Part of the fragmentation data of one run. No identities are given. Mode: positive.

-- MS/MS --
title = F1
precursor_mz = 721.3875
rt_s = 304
120.0793 | 9
133.0850 | 6
136.0765 | 10
143.1189 | 6
147.0745 | 6
229.1545 | 10
243.1178 | 9
267.1478 | 6
292.1631 | 6
304.1376 | 7
343.1557 | 6
349.1811 | 8
393.0981 | 6
403.0329 | 6
449.1765 | 6
615.3264 | 6
718.8808 | 6
721.3815 | 100

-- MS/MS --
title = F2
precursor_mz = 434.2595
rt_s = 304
120.0795 | 24
132.0796 | 24
159.0918 | 20
168.0998 | 56
180.0997 | 30
194.1042 | 33
263.1713 | 53
264.1781 | 29
272.1714 | 22
291.1720 | 33
303.1664 | 27
309.1765 | 53
311.1332 | 24
312.1523 | 20
371.2544 | 20
377.1407 | 22
388.2599 | 24
434.2592 | 100

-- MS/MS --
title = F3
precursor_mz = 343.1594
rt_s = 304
101.0379 | 10
120.0812 | 11
148.0716 | 12
150.0545 | 10
151.0582 | 12
163.0746 | 35
164.0688 | 15
170.0803 | 11
175.0701 | 12
221.0826 | 14
223.0353 | 10
223.1164 | 11
245.1460 | 11
281.0919 | 12
284.0826 | 11
315.1587 | 16
339.1716 | 11
343.1574 | 100

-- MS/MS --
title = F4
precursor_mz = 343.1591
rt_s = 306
116.1302 | 18
126.0933 | 20
151.0567 | 18
152.0649 | 24
163.0703 | 65
164.0817 | 24
175.0716 | 26
184.0616 | 27
202.2140 | 18
233.0329 | 20
240.7740 | 18
271.0388 | 17
272.1066 | 19
282.1925 | 19
289.1569 | 18
315.1583 | 18
341.2454 | 19
343.1585 | 100

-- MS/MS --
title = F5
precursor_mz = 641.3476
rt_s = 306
120.0810 | 28
150.0901 | 27
166.0866 | 30
168.0977 | 29
178.0818 | 96
196.0944 | 37
229.1511 | 27
233.1653 | 24
275.1719 | 51
303.1666 | 100
304.1722 | 24
321.1789 | 92
343.1597 | 25
466.2274 | 32
467.2248 | 26
484.2404 | 92
485.2413 | 44
498.2543 | 53

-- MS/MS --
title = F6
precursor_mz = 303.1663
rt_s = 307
108.0804 | 21
110.0638 | 16
120.0798 | 19
121.0883 | 18
126.0942 | 28
130.0656 | 20
136.1087 | 18
138.0902 | 19
152.0695 | 27
169.1040 | 17
172.0740 | 18
174.0509 | 16
180.0988 | 100
184.1004 | 23
210.0933 | 15
229.0454 | 15
245.1019 | 14
255.1263 | 14

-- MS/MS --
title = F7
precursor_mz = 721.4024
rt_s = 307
100.0511 | 34
133.0833 | 100
163.0766 | 43
175.0999 | 35
177.1088 | 55
199.0963 | 35
239.1347 | 53
288.1378 | 34
296.1033 | 42
413.2842 | 33
438.2092 | 35
440.2860 | 37
481.2554 | 34
482.2661 | 33
525.2761 | 35
579.2689 | 35
718.3763 | 100
718.8745 | 40

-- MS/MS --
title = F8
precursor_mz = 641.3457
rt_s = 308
155.0642 | 13
197.1284 | 12
293.1817 | 14
301.1493 | 15
303.1635 | 14
321.1822 | 14
343.1587 | 16
353.1646 | 14
361.1730 | 13
466.2267 | 21
467.2281 | 21
468.2289 | 16
484.2363 | 100
485.2431 | 20
498.2551 | 33
499.2453 | 22
500.2487 | 15
591.3087 | 17

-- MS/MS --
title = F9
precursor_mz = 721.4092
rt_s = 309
84.9352 | 40
120.0775 | 52
133.0841 | 98
137.0609 | 43
177.0480 | 40
177.1055 | 100
180.1018 | 50
197.1211 | 55
215.1307 | 41
222.0485 | 43
263.1311 | 57
273.1206 | 41
288.0424 | 42
393.1042 | 43
460.1190 | 47
484.1889 | 41
499.1971 | 46
516.2189 | 43

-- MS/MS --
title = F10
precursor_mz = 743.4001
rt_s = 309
120.0803 | 21
131.0712 | 24
133.0853 | 34
197.1225 | 12
216.0968 | 14
218.7523 | 12
258.1292 | 13
263.1357 | 15
305.1407 | 15
370.2009 | 15
375.2026 | 14
382.1445 | 12
424.2261 | 13
569.3112 | 20
708.3701 | 14
740.3990 | 14
741.3854 | 22
743.3995 | 100

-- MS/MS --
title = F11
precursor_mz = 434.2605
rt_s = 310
107.0444 | 21
108.0801 | 20
126.0912 | 38
130.0616 | 28
147.1134 | 20
148.0739 | 22
168.1018 | 90
180.0996 | 27
181.0984 | 28
194.1015 | 82
239.1219 | 20
263.1716 | 69
264.1769 | 27
265.1836 | 28
291.1678 | 48
303.1684 | 28
309.1763 | 76
434.2611 | 100

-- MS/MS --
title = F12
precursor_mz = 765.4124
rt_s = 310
120.0808 | 11
133.0856 | 19
229.1528 | 14
241.1163 | 14
244.1274 | 12
246.0956 | 15
263.1286 | 13
309.1877 | 13
313.0724 | 12
326.1957 | 14
365.2193 | 12
387.2242 | 11
481.2550 | 11
614.3508 | 11
762.4005 | 33
762.9005 | 16
763.3858 | 13
765.4069 | 100

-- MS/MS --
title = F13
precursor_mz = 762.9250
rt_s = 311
133.0860 | 83
137.0565 | 59
155.0718 | 82
173.0723 | 100
175.0917 | 55
177.1061 | 69
180.1069 | 58
195.1202 | 61
244.1246 | 94
259.1072 | 57
263.1296 | 55
277.1561 | 56
349.1741 | 59
386.1532 | 77
437.2306 | 72
481.2596 | 77
525.2834 | 68
666.3297 | 56

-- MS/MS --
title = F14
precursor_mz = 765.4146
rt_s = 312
120.0780 | 19
133.0861 | 34
136.0727 | 27
141.0528 | 20
177.1107 | 19
187.0996 | 17
199.1025 | 17
229.1498 | 21
261.1279 | 20
271.1404 | 22
393.2095 | 16
443.2552 | 17
481.2599 | 17
482.1995 | 16
570.1210 | 18
595.3511 | 16
762.4008 | 17
765.4061 | 100

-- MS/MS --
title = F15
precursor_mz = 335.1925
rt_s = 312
110.0388 | 4
123.0482 | 4
131.9255 | 5
134.0941 | 5
136.0739 | 29
150.0905 | 15
165.0933 | 4
178.1181 | 5
180.0999 | 4
194.1159 | 4
195.0851 | 7
195.1125 | 6
204.0751 | 4
210.1101 | 100
211.1124 | 14
241.0840 | 4
258.2089 | 4
282.2289 | 4

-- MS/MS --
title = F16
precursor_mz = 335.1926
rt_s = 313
93.0645 | 3
120.0809 | 5
126.0926 | 4
136.0761 | 30
137.0786 | 8
150.0905 | 3
151.0944 | 4
166.0834 | 4
166.1574 | 3
192.0979 | 3
193.0987 | 4
195.0840 | 3
197.1246 | 4
207.1249 | 3
210.1107 | 100
211.1158 | 11
239.1112 | 3
255.1095 | 3

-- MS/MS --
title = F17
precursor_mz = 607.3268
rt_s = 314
120.0794 | 26
129.1031 | 28
178.0844 | 20
183.1517 | 26
213.1555 | 36
213.2050 | 26
230.1102 | 58
301.1515 | 26
337.2251 | 20
343.1584 | 38
344.1713 | 62
466.2300 | 25
467.2213 | 20
468.2441 | 100
482.2260 | 21
591.3077 | 34
592.3129 | 30
593.3298 | 72

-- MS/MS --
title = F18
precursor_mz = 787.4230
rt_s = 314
126.0940 | 19
133.0873 | 26
137.0602 | 15
177.1115 | 17
207.1078 | 18
228.1359 | 20
321.1785 | 15
327.1947 | 17
359.2058 | 16
393.2002 | 15
437.2333 | 24
535.8673 | 17
569.3147 | 17
570.2991 | 27
614.3364 | 16
784.4059 | 42
785.2435 | 16
787.4225 | 100

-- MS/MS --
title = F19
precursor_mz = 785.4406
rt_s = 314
133.0858 | 100
155.0690 | 49
173.1251 | 47
177.1110 | 66
180.0987 | 43
181.0462 | 48
195.1231 | 44
199.0931 | 76
200.9665 | 37
210.1123 | 82
243.1184 | 55
303.1665 | 41
331.1488 | 51
393.2086 | 41
403.2202 | 34
416.2518 | 42
450.2296 | 41
538.2858 | 35

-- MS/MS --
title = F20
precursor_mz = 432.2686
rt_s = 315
100.0746 | 29
133.0948 | 15
149.1281 | 15
194.1017 | 16
202.1221 | 15
210.1041 | 14
263.1723 | 14
279.1670 | 28
309.1721 | 24
368.2453 | 22
370.2367 | 23
371.1882 | 14
371.2367 | 18
386.2617 | 23
414.2566 | 100
415.2634 | 33
430.3300 | 14
432.2706 | 29

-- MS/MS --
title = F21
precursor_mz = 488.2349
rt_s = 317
120.0837 | 4
122.0605 | 5
126.0905 | 4
136.0731 | 7
150.0618 | 6
163.0456 | 4
166.0817 | 4
180.0978 | 6
264.1361 | 4
267.1086 | 5
285.1215 | 7
287.1382 | 4
345.1417 | 100
346.1404 | 29
347.1422 | 11
349.1343 | 5
355.2312 | 4
398.1831 | 4

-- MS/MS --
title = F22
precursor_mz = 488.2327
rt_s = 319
120.0822 | 10
126.0931 | 20
143.1132 | 10
152.0722 | 14
159.1100 | 11
172.0733 | 12
180.1010 | 10
272.1162 | 12
285.1250 | 10
286.1223 | 12
313.1998 | 11
325.2164 | 10
327.1355 | 14
345.1406 | 100
346.1414 | 30
363.1269 | 15
366.1317 | 11
408.1401 | 11

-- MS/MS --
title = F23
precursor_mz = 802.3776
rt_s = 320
125.0698 | 11
159.0892 | 9
228.1317 | 21
229.1152 | 21
246.1403 | 36
256.1401 | 43
274.1152 | 24
284.1361 | 62
285.1404 | 14
315.1416 | 10
371.1679 | 18
412.1929 | 50
413.1936 | 9
432.2174 | 11
529.2708 | 100
530.2738 | 32
531.2747 | 10
802.3809 | 9

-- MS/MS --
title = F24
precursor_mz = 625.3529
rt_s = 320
289.1530 | 4
301.1498 | 15
302.1537 | 3
329.1448 | 6
343.1606 | 14
344.1677 | 44
345.1737 | 9
466.2299 | 6
467.2339 | 4
468.2432 | 100
469.2460 | 39
470.2519 | 5
593.3245 | 78
594.3282 | 30
595.3318 | 7
622.0194 | 8
623.0206 | 3
625.3457 | 4

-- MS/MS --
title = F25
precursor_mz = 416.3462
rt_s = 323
107.0485 | 64
130.0667 | 20
148.0725 | 19
154.0843 | 58
154.1068 | 20
166.0844 | 98
167.0865 | 27
198.0836 | 23
220.1035 | 20
246.0660 | 24
258.1060 | 30
260.1277 | 28
264.0903 | 28
285.0811 | 23
291.1653 | 33
295.1405 | 64
367.1667 | 19
416.3459 | 100

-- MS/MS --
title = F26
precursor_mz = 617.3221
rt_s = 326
120.0793 | 8
148.0719 | 31
180.0999 | 9
190.0818 | 42
202.0803 | 65
281.1599 | 13
315.1648 | 28
327.1601 | 33
328.1638 | 12
345.1735 | 13
367.1564 | 30
383.1236 | 9
470.2559 | 21
492.2399 | 100
493.2442 | 24
494.2472 | 11
595.3399 | 9
617.3217 | 92

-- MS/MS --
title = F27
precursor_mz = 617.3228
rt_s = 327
136.0733 | 11
148.0728 | 32
159.0915 | 20
190.0810 | 44
202.0806 | 46
203.0820 | 11
315.1640 | 45
327.1631 | 24
328.1769 | 18
345.1700 | 11
367.1565 | 20
401.1366 | 12
448.2458 | 13
470.2532 | 19
492.2391 | 80
493.2425 | 23
615.3097 | 13
617.3206 | 100

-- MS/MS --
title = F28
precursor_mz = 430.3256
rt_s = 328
100.0771 | 15
128.0712 | 23
137.0592 | 10
146.0609 | 8
150.0610 | 7
150.0845 | 9
159.0835 | 11
161.1311 | 18
177.1085 | 7
194.1118 | 9
198.1347 | 9
210.1005 | 7
223.1393 | 12
269.1173 | 11
291.1098 | 7
359.1335 | 7
387.1817 | 10
430.3266 | 100

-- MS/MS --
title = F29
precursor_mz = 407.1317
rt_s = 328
120.0789 | 10
133.0624 | 9
180.0980 | 9
221.9901 | 8
242.1448 | 7
258.0282 | 26
259.0341 | 7
286.0237 | 100
287.0267 | 31
287.1890 | 7
288.0198 | 43
318.0492 | 22
319.0503 | 7
320.0441 | 10
323.3867 | 7
326.1593 | 8
364.0820 | 10
391.7624 | 7

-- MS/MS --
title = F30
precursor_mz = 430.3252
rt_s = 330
105.0667 | 16
120.0812 | 16
128.0701 | 31
129.0685 | 19
131.0862 | 17
132.0841 | 14
146.0966 | 15
156.0770 | 14
161.1301 | 22
164.1465 | 19
187.1445 | 18
192.0718 | 18
195.0918 | 16
211.1456 | 20
225.0433 | 18
255.2062 | 24
273.2168 | 18
430.3254 | 100

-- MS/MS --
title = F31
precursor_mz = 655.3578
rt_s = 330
120.0772 | 22
164.0701 | 18
229.1518 | 17
233.1330 | 16
281.1604 | 17
301.1467 | 17
303.1596 | 15
326.1620 | 18
339.1295 | 15
339.2079 | 15
466.2259 | 21
467.2254 | 22
496.2958 | 16
498.2508 | 100
499.2585 | 36
530.2653 | 16
591.3065 | 27
618.3251 | 20

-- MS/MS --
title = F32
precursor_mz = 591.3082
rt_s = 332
166.0834 | 6
180.0982 | 3
299.1674 | 3
300.1796 | 4
301.1807 | 2
303.1631 | 2
343.1597 | 9
344.1680 | 18
345.1757 | 62
466.2223 | 2
468.2406 | 4
469.2508 | 3
470.2585 | 100

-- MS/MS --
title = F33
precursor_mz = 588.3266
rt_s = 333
120.0806 | 35
143.0851 | 28
159.0897 | 33
166.0825 | 28
173.1257 | 100
196.0564 | 27
213.1529 | 34
217.1306 | 30
219.1466 | 39
227.1018 | 65
279.1648 | 35
299.1445 | 35
299.1656 | 38
324.1473 | 36
343.1584 | 57
344.1743 | 28
441.1763 | 29
464.2103 | 29

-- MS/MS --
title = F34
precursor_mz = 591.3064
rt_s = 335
120.0794 | 5
166.0865 | 4
173.1240 | 4
180.0999 | 4
279.1648 | 4
299.1688 | 25
300.1770 | 12
343.1611 | 7
344.1700 | 10
345.1750 | 55
425.2542 | 5
464.2104 | 5
466.2265 | 4
468.2430 | 4
469.2495 | 4
470.2566 | 100
589.2984 | 4
591.3048 | 7

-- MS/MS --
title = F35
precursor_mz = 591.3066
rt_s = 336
120.0790 | 2
166.0843 | 3
180.0952 | 2
297.1166 | 3
299.1694 | 100
300.1745 | 21
301.1760 | 3
343.1652 | 2
345.1745 | 14
422.2360 | 3
423.2441 | 5
424.2462 | 4
464.2075 | 3
466.2233 | 3
467.2316 | 6
470.2565 | 15
589.2805 | 2
591.3061 | 15

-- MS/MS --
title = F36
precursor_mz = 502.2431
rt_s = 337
152.0638 | 16
159.0830 | 21
170.0711 | 17
178.0878 | 19
182.0782 | 20
216.0661 | 16
268.0670 | 17
270.1017 | 16
273.1147 | 27
286.1678 | 17
309.0731 | 21
314.0972 | 17
345.1376 | 100
346.1480 | 23
347.1337 | 18
361.1259 | 18
375.1489 | 27
485.0115 | 17

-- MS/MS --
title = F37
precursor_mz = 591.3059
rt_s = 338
201.1218 | 3
255.1827 | 10
256.1878 | 4
299.1697 | 100
300.1740 | 29
301.1761 | 3
343.1652 | 3
344.1659 | 3
345.1742 | 15
422.2304 | 4
423.2431 | 5
464.2106 | 4
465.2181 | 4
466.2232 | 6
467.2269 | 4
468.2441 | 4
470.2572 | 24
591.3044 | 13

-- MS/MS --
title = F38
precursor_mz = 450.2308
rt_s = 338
110.0704 | 19
128.0679 | 9
140.1045 | 5
156.0733 | 9
156.0988 | 7
161.1272 | 8
251.1108 | 6
256.2096 | 5
273.2132 | 8
310.1250 | 15
325.1494 | 100
326.1511 | 24
327.1343 | 6
335.1453 | 5
406.3003 | 12
430.3238 | 52
431.3268 | 17
450.2271 | 8

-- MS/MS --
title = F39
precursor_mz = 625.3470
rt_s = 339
120.0803 | 24
159.0847 | 11
166.0802 | 14
195.0799 | 12
289.1464 | 11
301.1455 | 41
303.1601 | 19
343.1583 | 15
344.1650 | 46
345.1710 | 15
466.2241 | 14
467.2303 | 14
468.2402 | 100
469.2440 | 50
593.3201 | 73
594.3200 | 27
622.0165 | 61
623.0169 | 22

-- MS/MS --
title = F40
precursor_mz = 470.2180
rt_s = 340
91.0568 | 11
114.0994 | 11
133.0960 | 11
136.0706 | 11
165.0741 | 10
175.1080 | 11
180.0956 | 10
181.0468 | 13
182.0780 | 12
204.0879 | 14
211.1418 | 13
285.1217 | 10
294.1138 | 11
327.1238 | 10
345.1355 | 100
346.1406 | 30
429.2509 | 11
459.0969 | 11

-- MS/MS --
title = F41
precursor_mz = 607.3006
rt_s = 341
136.0742 | 7
202.1049 | 8
209.1190 | 8
227.1077 | 8
240.1247 | 8
257.1264 | 10
277.1805 | 7
301.1476 | 22
303.1689 | 13
315.1257 | 41
316.1307 | 14
317.1440 | 100
318.1475 | 31
319.1475 | 8
375.0944 | 8
482.2117 | 16
581.3007 | 9
593.3198 | 7

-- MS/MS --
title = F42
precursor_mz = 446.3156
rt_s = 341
110.0588 | 3
128.0681 | 18
136.0631 | 3
137.0591 | 7
137.0996 | 4
145.0974 | 4
156.0986 | 6
161.1301 | 11
255.2043 | 4
271.1984 | 6
273.2169 | 10
274.2212 | 5
325.1487 | 6
428.3074 | 100
429.3129 | 15
430.3214 | 29
431.3254 | 7
446.3205 | 4

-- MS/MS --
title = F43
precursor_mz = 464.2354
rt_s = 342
131.0840 | 18
142.0473 | 17
153.0536 | 25
161.1299 | 20
181.0483 | 34
197.1270 | 17
251.0987 | 16
255.1996 | 30
279.1046 | 18
295.1478 | 19
311.1308 | 20
370.1753 | 16
398.1595 | 17
400.2231 | 18
444.2928 | 23
445.3058 | 24
446.2262 | 22
464.2375 | 100

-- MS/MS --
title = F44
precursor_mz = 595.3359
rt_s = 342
129.1000 | 10
166.0856 | 9
255.1818 | 11
271.1363 | 12
299.1680 | 28
300.1769 | 69
301.1830 | 18
344.1654 | 20
345.1749 | 70
346.1804 | 14
425.2578 | 16
426.2664 | 17
468.2389 | 9
470.2556 | 89
471.2587 | 32
472.2711 | 17
593.3244 | 17
595.3362 | 100

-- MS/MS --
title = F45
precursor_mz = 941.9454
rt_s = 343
125.0695 | 14
130.0637 | 25
159.0891 | 33
242.1469 | 41
243.1279 | 46
256.1383 | 26
260.1541 | 45
284.1344 | 49
285.1409 | 16
301.1572 | 18
336.1947 | 15
412.1920 | 77
526.2570 | 22
543.2819 | 100
544.2870 | 24
708.3167 | 23
807.3847 | 85
808.3866 | 27

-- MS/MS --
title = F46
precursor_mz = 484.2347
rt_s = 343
110.0712 | 7
152.0697 | 6
164.0695 | 7
166.0840 | 10
178.0860 | 5
203.1293 | 6
223.0610 | 8
271.1400 | 24
298.0816 | 7
299.1387 | 8
300.1396 | 6
314.1529 | 6
331.1585 | 27
332.1601 | 8
359.1519 | 100
360.1556 | 18
384.1750 | 5
484.2313 | 6

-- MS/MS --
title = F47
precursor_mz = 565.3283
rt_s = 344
120.0784 | 22
133.0815 | 14
180.0967 | 15
255.1493 | 15
287.1688 | 19
300.1759 | 23
315.1634 | 56
316.1659 | 29
409.2383 | 15
412.2491 | 25
413.2577 | 21
422.2332 | 100
423.2442 | 38
424.2527 | 36
441.2538 | 46
547.3170 | 31
563.3203 | 19
563.3579 | 16

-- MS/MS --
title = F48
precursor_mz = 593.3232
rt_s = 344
120.0846 | 4
133.0871 | 3
255.1810 | 4
285.1548 | 7
299.1689 | 66
300.1772 | 100
301.1818 | 23
344.1663 | 3
345.1734 | 11
424.2472 | 7
425.2577 | 26
426.2602 | 9
468.2393 | 12
469.2438 | 7
470.2576 | 21
471.2558 | 7
591.3077 | 5
593.3234 | 27

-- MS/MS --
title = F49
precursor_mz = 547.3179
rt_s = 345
110.0697 | 9
166.0809 | 11
180.0981 | 8
255.1405 | 10
263.1689 | 11
271.1391 | 9
272.1454 | 39
273.1509 | 10
291.1636 | 22
297.1533 | 24
298.1613 | 100
299.1682 | 30
300.1662 | 11
400.1742 | 9
422.2359 | 57
423.2403 | 31
501.3452 | 9
547.3191 | 49

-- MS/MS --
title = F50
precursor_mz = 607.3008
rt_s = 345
166.0820 | 13
180.0995 | 28
181.0960 | 7
226.1481 | 8
299.1377 | 13
301.1494 | 15
303.1693 | 14
313.1134 | 9
315.1268 | 23
316.1286 | 8
317.1436 | 100
318.1472 | 27
320.8842 | 8
345.1371 | 7
482.2670 | 9
484.1469 | 7
489.1614 | 8
605.1943 | 11

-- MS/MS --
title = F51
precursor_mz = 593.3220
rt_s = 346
133.0834 | 5
166.0812 | 4
255.1781 | 7
285.1559 | 6
299.1693 | 56
300.1772 | 100
301.1779 | 21
302.1829 | 4
345.1741 | 11
410.2326 | 4
424.2520 | 8
425.2549 | 30
426.2646 | 8
468.2408 | 22
469.2452 | 7
470.2553 | 27
471.2624 | 4
593.3229 | 30

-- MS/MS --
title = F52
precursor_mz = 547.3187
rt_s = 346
120.0787 | 26
130.0908 | 16
132.0993 | 16
133.0800 | 15
138.0884 | 18
150.0847 | 20
180.0972 | 32
263.1203 | 20
272.1403 | 34
273.1408 | 19
297.1549 | 50
298.1619 | 100
299.1652 | 35
422.2354 | 81
423.2419 | 25
432.2460 | 14
545.3273 | 16
547.3155 | 73

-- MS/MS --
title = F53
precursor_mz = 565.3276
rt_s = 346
183.1390 | 11
210.1031 | 16
244.0929 | 13
299.1706 | 10
300.1782 | 12
301.1757 | 13
315.1596 | 33
316.1725 | 16
344.1751 | 11
394.2046 | 18
416.2012 | 12
422.2362 | 100
423.2400 | 60
424.2483 | 26
442.2636 | 12
547.3140 | 31
549.3286 | 11
563.3401 | 20

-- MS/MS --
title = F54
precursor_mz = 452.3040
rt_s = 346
110.0698 | 27
156.0766 | 25
157.1026 | 18
180.1001 | 18
201.0793 | 18
209.1306 | 29
232.0801 | 18
252.1709 | 18
309.0701 | 20
325.1488 | 35
331.2097 | 18
399.2827 | 19
406.2965 | 38
407.2944 | 23
408.2191 | 17
431.3322 | 43
432.3299 | 24
452.3026 | 100

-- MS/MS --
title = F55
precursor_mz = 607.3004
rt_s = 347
133.0861 | 20
155.1021 | 22
180.0980 | 36
188.1001 | 15
301.1458 | 40
303.1599 | 49
315.0887 | 17
315.1341 | 26
316.1805 | 14
317.1426 | 100
318.1449 | 17
330.1242 | 14
337.1398 | 17
466.2326 | 17
482.2056 | 18
486.2508 | 14
605.1839 | 27
605.2889 | 19

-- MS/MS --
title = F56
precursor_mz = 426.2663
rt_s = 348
126.0904 | 20
133.0978 | 15
134.0942 | 14
147.0754 | 15
154.0579 | 14
180.0964 | 23
190.0812 | 14
191.0937 | 14
213.1566 | 16
272.1427 | 14
283.1456 | 17
300.1781 | 18
301.1835 | 100
302.1873 | 14
303.1573 | 14
351.1600 | 23
411.1177 | 15
426.2688 | 87

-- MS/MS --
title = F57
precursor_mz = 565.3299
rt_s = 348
133.0592 | 40
173.1250 | 24
229.1533 | 22
280.1833 | 25
299.1641 | 41
315.1617 | 30
345.1586 | 28
394.2197 | 23
422.2345 | 100
423.2417 | 60
424.2454 | 46
425.2461 | 27
437.1709 | 26
465.1976 | 24
493.1345 | 29
505.3150 | 25
563.3455 | 31
565.3288 | 67

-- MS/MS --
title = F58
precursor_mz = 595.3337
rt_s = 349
103.0502 | 11
126.0874 | 13
151.0351 | 12
166.0838 | 14
299.1670 | 40
300.1747 | 100
301.1740 | 51
344.1631 | 16
345.1739 | 67
346.1776 | 11
425.2639 | 33
426.2567 | 16
468.2382 | 14
470.2521 | 87
471.2581 | 35
472.2522 | 18
593.3196 | 21
595.3340 | 65

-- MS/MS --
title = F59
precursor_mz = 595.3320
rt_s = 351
120.0760 | 18
126.0892 | 24
133.0264 | 10
152.0627 | 10
166.0825 | 18
180.0936 | 11
299.1626 | 29
300.1761 | 82
301.1743 | 14
345.1704 | 68
346.1718 | 18
380.1861 | 11
439.2263 | 12
468.2271 | 12
470.2520 | 100
471.2600 | 18
593.3184 | 32
595.3318 | 55

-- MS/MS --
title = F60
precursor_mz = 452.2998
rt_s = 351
110.0715 | 37
138.0571 | 15
156.0724 | 22
157.1116 | 22
159.0459 | 15
217.0620 | 15
239.0618 | 32
255.0597 | 17
269.0736 | 16
295.1806 | 18
306.0667 | 22
325.1426 | 21
330.0981 | 16
331.2065 | 16
335.1188 | 16
407.3085 | 26
450.2298 | 18
452.2997 | 100

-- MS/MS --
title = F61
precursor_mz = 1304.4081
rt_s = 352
126.0522 | 28
195.1077 | 29
212.0948 | 30
264.1638 | 38
318.1361 | 25
341.1662 | 28
420.2144 | 26
438.2234 | 82
535.2762 | 100
536.2746 | 32
575.2821 | 27
614.3160 | 39
632.3221 | 64
729.3741 | 94
730.3733 | 46
850.4215 | 31
851.4285 | 32
1024.5083 | 26

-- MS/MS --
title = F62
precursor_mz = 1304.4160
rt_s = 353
141.0490 | 22
155.0675 | 31
195.1109 | 28
226.1113 | 15
302.1407 | 23
318.1436 | 16
323.1603 | 18
331.1678 | 18
341.1744 | 27
420.2027 | 21
438.2255 | 59
535.2801 | 53
632.3273 | 31
662.3480 | 20
729.3784 | 100
730.3751 | 20
850.4291 | 24
851.4357 | 17

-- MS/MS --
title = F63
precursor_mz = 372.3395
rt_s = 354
99.0407 | 8
145.1005 | 7
154.0749 | 7
163.0547 | 7
175.1470 | 8
181.1052 | 7
203.0975 | 9
210.0221 | 7
214.1733 | 8
214.9478 | 8
216.1882 | 9
233.1831 | 7
247.1670 | 7
251.0982 | 7
304.1582 | 8
315.1655 | 7
327.1158 | 7
372.3384 | 100

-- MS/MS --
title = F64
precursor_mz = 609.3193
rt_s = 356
133.0603 | 14
137.0579 | 27
180.0983 | 100
181.1020 | 25
194.0751 | 13
303.1616 | 46
304.1667 | 16
317.1413 | 14
319.1595 | 13
339.2261 | 15
359.1877 | 23
361.1727 | 12
390.1592 | 14
468.2457 | 13
469.2495 | 12
484.2401 | 15
485.2760 | 16
594.3373 | 15

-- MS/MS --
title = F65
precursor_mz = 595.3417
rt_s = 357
120.0823 | 16
129.1005 | 23
144.0786 | 18
164.0676 | 16
173.1326 | 15
189.0494 | 16
299.1729 | 16
344.1781 | 20
345.1737 | 86
346.1815 | 33
372.1230 | 21
423.2361 | 22
440.2491 | 15
470.2608 | 100
471.2061 | 16
471.2555 | 64
472.2624 | 26
595.3401 | 88

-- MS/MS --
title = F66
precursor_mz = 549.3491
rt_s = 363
227.1557 | 2
299.1783 | 44
300.1859 | 100
301.1895 | 18
302.1928 | 2
424.2621 | 10
425.2701 | 15
426.2745 | 6
549.3480 | 19

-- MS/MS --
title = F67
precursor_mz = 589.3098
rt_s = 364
134.0964 | 5
188.1029 | 5
297.1241 | 36
298.1276 | 5
299.1414 | 20
300.1378 | 5
343.1797 | 5
344.1791 | 6
406.2248 | 8
449.2041 | 5
450.2070 | 9
462.2070 | 7
464.2197 | 100
465.2261 | 28
466.2349 | 49
467.2414 | 10
468.2511 | 11
589.3060 | 37

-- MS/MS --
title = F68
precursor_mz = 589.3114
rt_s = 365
102.0688 | 5
235.1161 | 4
297.1272 | 47
298.1300 | 13
299.1433 | 35
300.1496 | 8
344.1761 | 5
389.1804 | 4
406.2166 | 6
448.2291 | 4
462.2067 | 5
463.2184 | 4
464.2231 | 100
465.2280 | 43
466.2406 | 94
467.2448 | 21
468.2617 | 5
589.3075 | 20

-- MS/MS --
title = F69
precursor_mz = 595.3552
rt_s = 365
126.0923 | 23
177.1151 | 38
299.1425 | 45
300.1473 | 33
301.1534 | 26
302.1653 | 49
343.1609 | 23
344.1827 | 56
345.1851 | 30
464.2169 | 26
466.2387 | 45
467.2458 | 88
468.2477 | 100
469.2554 | 28
470.2706 | 55
592.3309 | 27
593.3346 | 64
595.3610 | 46

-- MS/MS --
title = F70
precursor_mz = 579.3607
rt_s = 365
133.0902 | 21
144.0811 | 17
180.1098 | 19
208.0723 | 15
255.1546 | 31
285.1812 | 19
300.1865 | 36
329.1927 | 40
422.2508 | 100
423.2558 | 61
424.2612 | 36
440.2658 | 21
450.3069 | 16
455.2821 | 24
547.3326 | 43
548.3363 | 23
549.3391 | 20
577.3528 | 20

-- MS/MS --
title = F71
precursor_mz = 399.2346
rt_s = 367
93.0703 | 5
107.0523 | 32
108.0842 | 25
122.0967 | 4
126.0919 | 7
145.1012 | 6
150.0932 | 22
166.0893 | 11
168.1045 | 100
169.1096 | 12
206.1564 | 4
233.1692 | 5
272.1296 | 8
274.1505 | 13
275.1800 | 7
293.1911 | 14
294.1964 | 4
351.1777 | 4

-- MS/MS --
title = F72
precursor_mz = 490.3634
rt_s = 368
121.0678 | 6
121.1049 | 5
161.1373 | 20
165.0940 | 7
255.2160 | 20
273.2267 | 56
274.2312 | 16
383.3014 | 27
384.3062 | 9
401.3153 | 6
412.3279 | 30
413.3315 | 9
430.3407 | 100
431.3453 | 31
432.3466 | 7
472.3506 | 10
473.3549 | 7
490.3626 | 51

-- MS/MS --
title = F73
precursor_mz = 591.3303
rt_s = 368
133.0906 | 4
134.0983 | 4
297.1303 | 9
298.1342 | 5
299.1454 | 37
300.1489 | 7
343.1320 | 5
344.1721 | 5
348.2190 | 6
406.2209 | 10
407.2244 | 4
464.2296 | 43
465.2320 | 20
466.2441 | 100
467.2452 | 40
468.2519 | 8
589.3168 | 7
591.3279 | 29

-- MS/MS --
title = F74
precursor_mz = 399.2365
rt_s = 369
107.0513 | 40
108.0830 | 18
147.1164 | 11
150.0963 | 21
168.1054 | 100
169.0036 | 9
169.1083 | 18
201.1324 | 11
208.1169 | 10
218.1101 | 9
226.1189 | 9
233.1695 | 14
243.1262 | 10
272.1268 | 11
274.1503 | 18
275.1821 | 17
293.1876 | 11
297.1176 | 9

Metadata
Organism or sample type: Homo sapiens
Acquired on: maXis
Study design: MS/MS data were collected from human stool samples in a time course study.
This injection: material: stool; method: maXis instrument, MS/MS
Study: Human Stool Study from Human Stool
Repository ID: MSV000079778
